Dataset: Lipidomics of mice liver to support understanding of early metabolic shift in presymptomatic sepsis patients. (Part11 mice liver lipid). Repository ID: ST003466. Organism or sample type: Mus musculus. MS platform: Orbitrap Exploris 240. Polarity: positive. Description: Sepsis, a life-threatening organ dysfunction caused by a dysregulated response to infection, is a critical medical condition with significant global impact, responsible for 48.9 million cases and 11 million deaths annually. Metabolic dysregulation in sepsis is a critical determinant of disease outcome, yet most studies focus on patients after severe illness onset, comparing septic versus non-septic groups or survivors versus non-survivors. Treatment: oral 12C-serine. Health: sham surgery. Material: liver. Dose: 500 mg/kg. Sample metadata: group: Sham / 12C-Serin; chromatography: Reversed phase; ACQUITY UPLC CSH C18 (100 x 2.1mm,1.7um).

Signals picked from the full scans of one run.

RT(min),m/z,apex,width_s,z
4.58,778.538,4.9e5,6,1
4.58,658.439,3.5e5,5,1
4.59,585.349,1.7e5,5,1
4.59,802.538,1.7e5,6,1
4.67,900.559,2.2e5,4,1
4.69,232.928,1.6e5,55,-
4.72,355.070,9.0e5,5,-
4.72,814.559,6.0e5,4,-
4.72,818.590,5.9e5,5,-
4.74,203.086,1.8e6,5,-
4.74,790.248,1.7e6,5,1
4.74,388.394,1.2e6,124,-
4.74,227.449,7.8e5,6,-
4.75,781.187,1.6e6,5,1
4.75,299.062,1.3e6,3,-
4.75,371.101,1.3e6,5,-
4.75,778.325,1.2e6,5,-
4.75,817.261,6.7e5,6,-
4.75,282.905,5.5e5,33,-
4.75,389.112,5.3e5,5,-
4.76,445.120,1.3e6,6,-
4.76,803.244,1.1e6,7,-
4.76,227.452,6.3e5,5,-
4.76,482.405,4.0e5,8,-
4.77,288.922,4.7e5,95,-
4.78,702.213,3.8e5,5,-
4.79,698.499,1.1e6,5,1
4.79,653.441,5.6e5,3,-
4.79,350.892,3.1e5,36,-
4.80,778.537,1.4e6,6,1
4.80,620.492,2.1e5,3,-
4.80,638.465,1.7e5,3,-
4.81,876.562,2.4e5,4,-
4.82,836.958,1.5e5,8,-
4.83,838.559,1.3e6,6,1
4.83,554.196,3.1e5,5,-
4.83,821.535,2.0e5,5,1
4.83,843.514,1.9e5,5,-
4.83,798.562,1.7e5,7,-
4.84,751.619,6.5e5,5,1
4.84,818.590,2.8e5,8,1
4.84,802.538,1.6e5,5,-
4.85,376.313,4.4e5,5,2
4.89,608.464,1.7e5,6,1
4.90,790.211,1.4e6,5,1
4.91,783.110,3.5e5,5,1
4.91,745.154,2.8e5,5,-
4.91,746.154,2.2e5,5,-
4.91,804.223,2.2e5,5,1
4.92,842.590,2.2e5,6,1
4.92,747.153,1.9e5,5,1
4.94,836.199,3.3e5,6,1
4.94,752.546,2.0e5,5,1
4.94,696.483,1.8e5,5,1
4.96,645.476,2.8e5,6,2
4.97,754.538,1.7e6,9,1
4.99,728.523,1.9e5,7,-
5.00,519.139,2.1e5,5,1
5.02,878.569,1.8e6,6,1
5.03,786.507,8.7e5,5,1
5.06,826.536,2.0e5,7,1
5.07,854.569,1.8e5,7,1
5.08,429.373,6.3e5,5,1
5.08,469.365,5.3e5,5,-
5.08,470.369,2.9e5,6,1
5.08,448.391,2.2e5,5,1
5.10,590.481,2.9e5,6,1
5.12,736.492,2.4e5,6,1
5.15,535.170,1.5e5,6,-
5.16,900.559,3.5e5,6,1
5.17,788.544,4.6e5,6,1
5.18,672.454,2.1e5,13,1
5.22,678.532,3.3e5,7,1
5.22,627.424,1.7e5,7,1
5.23,864.506,2.1e5,7,-
5.24,686.182,7.7e5,5,1
5.24,669.156,2.4e5,6,1
5.24,714.215,1.5e5,5,1
5.25,802.536,7.9e5,7,1
5.27,767.135,5.5e5,5,1
5.27,818.241,4.7e5,5,1
5.28,804.227,9.0e5,5,1
5.28,783.109,6.5e5,5,1
5.28,766.537,2.0e5,6,1
5.28,743.540,1.6e5,5,-
5.28,742.539,1.4e5,9,-
5.29,445.120,3.4e5,9,1
5.30,790.558,4.2e5,6,1
5.30,701.559,4.0e5,7,1
5.30,612.200,2.4e5,7,1
5.30,634.507,2.2e5,7,-
5.32,830.493,2.7e5,6,1
5.32,773.533,1.9e5,6,-
5.33,462.147,6.5e5,7,1
5.33,888.507,2.5e5,6,1
5.33,914.347,2.2e5,12,-
5.34,826.536,1.1e6,7,1
5.34,792.554,2.7e5,8,-
5.34,836.523,2.2e5,6,1
5.34,894.523,1.7e5,5,-
